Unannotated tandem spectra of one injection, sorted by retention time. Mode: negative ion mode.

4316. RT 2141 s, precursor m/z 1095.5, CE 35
strong (>30%): 1073.3 1049.2 1048.2 1047.2
medium (5-30%): 1076.4 1074.4 1060.6 1001.0 983.3 947.7 934.2 933.3 931.8 931.0 872.4 741.0 609.8 399.0

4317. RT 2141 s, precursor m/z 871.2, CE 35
strong (>30%): 725.1 708.2 707.1
medium (5-30%): 751.2 726.1

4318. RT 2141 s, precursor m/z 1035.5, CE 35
strong (>30%): 991.3

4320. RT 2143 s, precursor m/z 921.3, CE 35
strong (>30%): 877.1 742.1 741.1 723.1
medium (5-30%): 878.1 724.1 609.1

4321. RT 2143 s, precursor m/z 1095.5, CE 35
strong (>30%): 1049.3 1048.2 1047.2
medium (5-30%): 1077.5 1074.5 1073.7 1073.0 1064.2 1060.3 1035.8 1034.6 1025.0 959.1 934.2 932.7 916.2 871.2
weak (<5%): 872.1

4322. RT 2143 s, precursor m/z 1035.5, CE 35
strong (>30%): 991.3

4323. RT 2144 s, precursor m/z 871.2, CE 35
strong (>30%): 726.2 725.1 708.1 707.1
medium (5-30%): 751.2
weak (<5%): 825.6

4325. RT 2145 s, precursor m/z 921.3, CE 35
strong (>30%): 877.1 741.1
medium (5-30%): 878.1 742.2 724.1 723.1 609.1

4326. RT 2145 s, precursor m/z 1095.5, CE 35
strong (>30%): 1074.8 1073.3 1049.3 1048.3 1047.3
medium (5-30%): 1075.6 1060.2 1054.9 1030.4 982.0 975.1 962.4 932.2 931.4 913.3 871.0 745.3 478.7

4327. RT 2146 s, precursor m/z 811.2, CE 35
strong (>30%): 742.0 741.1 723.1
medium (5-30%): 724.1 609.1 301.0 300.0

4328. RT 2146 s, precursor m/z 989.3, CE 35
strong (>30%): 971.1 954.4 953.4 946.1 943.3 942.5 941.4 919.8 914.7 812.4 789.0 780.0 741.2 722.9 710.2 678.9
medium (5-30%): 875.0 756.2

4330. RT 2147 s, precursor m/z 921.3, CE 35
strong (>30%): 877.1 742.1 741.1 723.1
medium (5-30%): 878.1 724.1 609.0

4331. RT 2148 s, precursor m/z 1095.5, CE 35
strong (>30%): 1074.1 1073.2 1049.4 1048.4 1047.2
medium (5-30%): 1078.0 1076.4 1075.5 1072.0 1060.4 1058.5 1046.4 1007.1 1001.9 878.9 873.0 826.9 515.4

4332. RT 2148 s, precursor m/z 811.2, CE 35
strong (>30%): 742.1 741.1 723.1
medium (5-30%): 724.1 591.0 300.0
weak (<5%): 609.1 301.1

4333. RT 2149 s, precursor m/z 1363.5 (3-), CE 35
strong (>30%): 1342.1 1341.2 1340.3 1336.7 1331.6 1330.7 1325.4
medium (5-30%): 1348.3 1342.9 1338.2 1337.4 1334.7 1329.8 1328.0 1327.0 1319.5 1316.1 1313.3

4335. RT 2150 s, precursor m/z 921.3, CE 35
strong (>30%): 877.1 741.1 723.0
medium (5-30%): 903.1 878.1 742.1 724.1
weak (<5%): 609.0

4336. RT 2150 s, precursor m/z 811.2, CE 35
strong (>30%): 742.1 741.1 723.1
medium (5-30%): 724.2 300.0
weak (<5%): 609.0 591.1 301.0

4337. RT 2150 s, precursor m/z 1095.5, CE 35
strong (>30%): 1076.3 1061.5 1049.4 1048.2 1047.3
medium (5-30%): 1073.5 1060.0 1031.5 1030.3 980.4 970.9 963.2 933.1 887.0 873.2 772.4 740.8 609.1

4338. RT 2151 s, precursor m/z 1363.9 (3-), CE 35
strong (>30%): 1342.3 1341.2 1337.8 1336.8 1331.3 1330.5 1329.6 1327.8 1326.7
medium (5-30%): 1348.9 1348.3 1343.2 1338.5 1335.7 1334.7 1324.7 1320.2 1315.8

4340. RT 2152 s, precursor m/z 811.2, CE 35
strong (>30%): 742.1 741.0 723.1
medium (5-30%): 724.2 609.2 591.1 301.1 300.0

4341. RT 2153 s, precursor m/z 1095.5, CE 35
strong (>30%): 1074.4 1073.3 1049.2 1047.9 1047.0 933.4
medium (5-30%): 1076.5 1060.1 1050.0 1048.6 1031.2 1026.9 1026.1 996.6 898.4 875.0 771.3 742.2

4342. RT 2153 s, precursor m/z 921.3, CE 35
strong (>30%): 877.1 742.2 741.1
medium (5-30%): 878.1 724.2 723.1 609.1 301.0
weak (<5%): 904.0 875.3

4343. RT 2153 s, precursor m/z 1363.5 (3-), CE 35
strong (>30%): 1342.3 1341.6 1340.7 1337.9 1337.2 1336.5 1331.3 1330.5 1327.6 1326.7
medium (5-30%): 1348.2 1343.1 1335.4 1334.5 1324.6 1321.4 1319.6 1315.9

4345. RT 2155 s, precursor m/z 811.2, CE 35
strong (>30%): 742.1 741.0 723.1
medium (5-30%): 724.1 299.9
weak (<5%): 609.2 591.1

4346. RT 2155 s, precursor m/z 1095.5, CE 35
strong (>30%): 1060.4 1049.3 1048.3 1047.2
medium (5-30%): 1078.6 1077.2 1076.2 1074.4 1073.7 1033.0 1031.1 1030.1 1028.9 938.5 933.2 932.3 873.0 818.1

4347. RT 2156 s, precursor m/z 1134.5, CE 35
strong (>30%): 1088.3

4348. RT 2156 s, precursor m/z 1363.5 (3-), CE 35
strong (>30%): 1348.7 1342.5 1341.7 1341.0 1337.8 1336.9 1331.4 1330.5 1329.7 1327.9 1327.3 1326.5 1320.0 1316.6
medium (5-30%): 1335.9 1334.2 1325.5 1321.0

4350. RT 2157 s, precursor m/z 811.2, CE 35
strong (>30%): 741.1 723.0
medium (5-30%): 742.1 724.1 301.0 300.0
weak (<5%): 609.0 591.2

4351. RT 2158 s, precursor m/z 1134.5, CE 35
strong (>30%): 1088.3

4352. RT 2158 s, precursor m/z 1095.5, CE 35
strong (>30%): 1060.3
medium (5-30%): 1075.9 1074.3 1073.4 1049.2 1048.3 1047.4 898.3
weak (<5%): 1050.2 933.4

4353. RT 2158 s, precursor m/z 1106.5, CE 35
strong (>30%): 1060.2

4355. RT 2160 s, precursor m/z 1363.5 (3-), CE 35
strong (>30%): 1341.7 1340.5 1337.4 1331.1 1330.5 1327.9 1326.9
medium (5-30%): 1348.5 1343.2 1342.6 1336.6 1335.5 1334.6 1329.6 1324.8 1320.7 1315.7 1309.9

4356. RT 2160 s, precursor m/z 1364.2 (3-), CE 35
strong (>30%): 1348.6 1342.3 1341.6 1340.7 1338.4 1337.4 1331.5 1330.5 1327.2
medium (5-30%): 1343.4 1336.2 1335.4 1327.8 1326.6 1325.8 1324.6 1321.7 1313.5

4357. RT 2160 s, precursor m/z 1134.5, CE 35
strong (>30%): 1088.2

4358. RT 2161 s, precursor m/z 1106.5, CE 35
strong (>30%): 1060.2

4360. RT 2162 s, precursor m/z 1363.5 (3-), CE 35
strong (>30%): 1342.9 1342.0 1341.2 1340.4 1337.3 1331.1 1330.2 1327.4 1319.7 1315.5
medium (5-30%): 1338.2 1336.4 1335.5 1326.7 1325.2 1324.4 1320.8 1309.6

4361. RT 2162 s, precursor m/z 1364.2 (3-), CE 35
strong (>30%): 1348.7 1343.2 1342.2 1341.5 1340.7 1337.8 1331.7 1330.6 1329.6 1327.3
medium (5-30%): 1338.7 1337.1 1335.6 1328.2 1321.9 1320.0 1319.0 1315.7

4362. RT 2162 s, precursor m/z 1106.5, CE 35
strong (>30%): 1060.2

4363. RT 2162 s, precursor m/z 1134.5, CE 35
strong (>30%): 1088.3

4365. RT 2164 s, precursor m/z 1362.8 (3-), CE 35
strong (>30%): 1342.6 1341.7 1340.8 1338.0 1337.2 1330.9 1330.0 1327.8 1326.8
medium (5-30%): 1348.1 1336.4 1331.8 1325.4 1324.4 1321.6 1319.5 1316.3 1314.3

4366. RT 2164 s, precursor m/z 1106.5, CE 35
strong (>30%): 1060.3

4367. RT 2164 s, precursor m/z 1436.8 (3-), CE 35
strong (>30%): 1371.3 1362.8 1215.5 1214.5 1213.4 1212.5
medium (5-30%): 1414.1 1404.4 1391.6 1389.9 1388.5 1376.8 1372.1 1307.2 1257.4 1216.4 1211.3 1088.4

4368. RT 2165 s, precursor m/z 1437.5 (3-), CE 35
strong (>30%): 1362.9
medium (5-30%): 1215.2 1214.4 1213.4
weak (<5%): 1212.5

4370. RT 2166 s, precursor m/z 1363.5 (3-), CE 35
strong (>30%): 1342.0 1337.7 1330.8
medium (5-30%): 1348.4 1340.7 1336.8 1335.2 1334.5 1331.6 1329.7 1327.9 1327.1 1326.3 1325.4 1324.5 1320.6 1319.8 1318.8

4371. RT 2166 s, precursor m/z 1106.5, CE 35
strong (>30%): 1060.3

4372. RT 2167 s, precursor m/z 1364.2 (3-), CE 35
strong (>30%): 1348.5 1343.0 1342.1 1341.2 1336.8 1335.9 1331.4 1330.4 1327.3
medium (5-30%): 1340.4 1338.3 1337.5 1328.1 1326.6 1325.5 1321.1 1319.2 1313.5

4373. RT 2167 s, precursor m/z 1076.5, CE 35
strong (>30%): 1030.3 1029.2 1028.2

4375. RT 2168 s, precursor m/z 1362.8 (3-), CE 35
strong (>30%): 1342.6 1341.8 1341.0 1337.3 1331.6 1330.9 1330.2 1327.1 1325.8
medium (5-30%): 1338.3 1336.1 1329.3 1328.0 1324.6 1319.1 1314.9 1313.3 1310.2

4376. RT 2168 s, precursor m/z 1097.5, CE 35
strong (>30%): 1060.3 1051.3 1050.4
medium (5-30%): 1075.2 1062.5 1061.4 1049.3 1029.6 935.4 934.5 933.2 753.2
weak (<5%): 1028.5 898.4

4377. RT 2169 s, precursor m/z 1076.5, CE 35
strong (>30%): 1030.3 1028.3
medium (5-30%): 1029.2

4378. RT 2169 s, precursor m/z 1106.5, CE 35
strong (>30%): 1060.2

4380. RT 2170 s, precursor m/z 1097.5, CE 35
strong (>30%): 1060.3 1051.4 1050.4
medium (5-30%): 1076.5 1075.3 1062.5 1061.1 1049.7 1048.5 935.1 934.2 933.3
weak (<5%): 936.2 898.5

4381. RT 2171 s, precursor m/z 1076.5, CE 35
strong (>30%): 1030.3
medium (5-30%): 1029.5 1028.3

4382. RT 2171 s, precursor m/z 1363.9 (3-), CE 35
strong (>30%): 1348.6 1343.1 1342.2 1341.5 1337.5 1336.7 1331.6 1330.6 1327.6 1326.8 1324.6
medium (5-30%): 1346.0 1340.6 1334.8 1329.5 1325.7 1319.3 1315.8

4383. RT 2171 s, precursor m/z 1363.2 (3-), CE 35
strong (>30%): 1342.7 1341.9 1341.2 1340.4 1337.9 1336.8 1335.5 1331.3 1330.3 1328.0 1327.1 1326.1 1325.0 1315.9
medium (5-30%): 1329.0 1324.0 1320.9 1319.8

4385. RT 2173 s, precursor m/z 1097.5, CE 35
strong (>30%): 1060.2 1050.3
medium (5-30%): 1075.4 1061.4 1051.5 1049.1 936.5 934.4 933.4
weak (<5%): 1077.2 1076.4 1062.5 982.0

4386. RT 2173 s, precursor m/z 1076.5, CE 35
strong (>30%): 1030.2

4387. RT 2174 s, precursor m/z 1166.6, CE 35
strong (>30%): 1120.3
medium (5-30%): 1119.2 1005.9

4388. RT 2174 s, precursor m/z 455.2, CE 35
strong (>30%): 412.0 410.1
medium (5-30%): 436.7 411.3 408.6 396.0 389.0 386.8 371.8 366.0 314.9 292.4
weak (<5%): 426.3 387.8 377.3 309.1

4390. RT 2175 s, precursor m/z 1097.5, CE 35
strong (>30%): 1050.3 1049.5
medium (5-30%): 1076.2 1075.4 1061.5 1060.3 1051.4 934.4 933.2

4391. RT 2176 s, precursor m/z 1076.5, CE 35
strong (>30%): 1030.3

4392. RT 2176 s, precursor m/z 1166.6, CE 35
strong (>30%): 1120.2
medium (5-30%): 1119.2 1118.5 1005.8
weak (<5%): 1073.4

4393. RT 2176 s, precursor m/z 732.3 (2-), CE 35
strong (>30%): 709.1 686.3

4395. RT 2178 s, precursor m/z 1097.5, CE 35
strong (>30%): 1051.3 1050.2 1049.3
medium (5-30%): 1078.4 1076.4 1075.6 1074.9 1062.6 1061.7 1060.3 934.3 933.4 888.3
weak (<5%): 935.3 898.3

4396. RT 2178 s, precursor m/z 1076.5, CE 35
strong (>30%): 1030.2

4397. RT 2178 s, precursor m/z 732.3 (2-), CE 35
strong (>30%): 709.0 686.2

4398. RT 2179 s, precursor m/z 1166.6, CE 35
strong (>30%): 1120.2 1119.1
medium (5-30%): 1118.4 1005.8
weak (<5%): 1073.4

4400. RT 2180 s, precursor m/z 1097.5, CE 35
strong (>30%): 1051.4 1050.4 1049.4
medium (5-30%): 1076.5 1075.4 1062.5 1060.4 935.7 934.5 933.5
weak (<5%): 966.6

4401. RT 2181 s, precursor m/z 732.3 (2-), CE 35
strong (>30%): 709.2 686.4
medium (5-30%): 708.5

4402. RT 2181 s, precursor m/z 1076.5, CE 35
strong (>30%): 1030.3

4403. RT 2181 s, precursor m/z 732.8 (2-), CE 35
strong (>30%): 709.2 686.4

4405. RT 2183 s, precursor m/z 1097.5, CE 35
strong (>30%): 1051.3 1050.3 1049.3
medium (5-30%): 1077.4 1076.4 1062.5 1061.4 1060.3 935.5 934.4 933.3

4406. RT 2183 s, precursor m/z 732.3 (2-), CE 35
strong (>30%): 709.1 686.3

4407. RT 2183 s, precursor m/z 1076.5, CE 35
strong (>30%): 1030.2

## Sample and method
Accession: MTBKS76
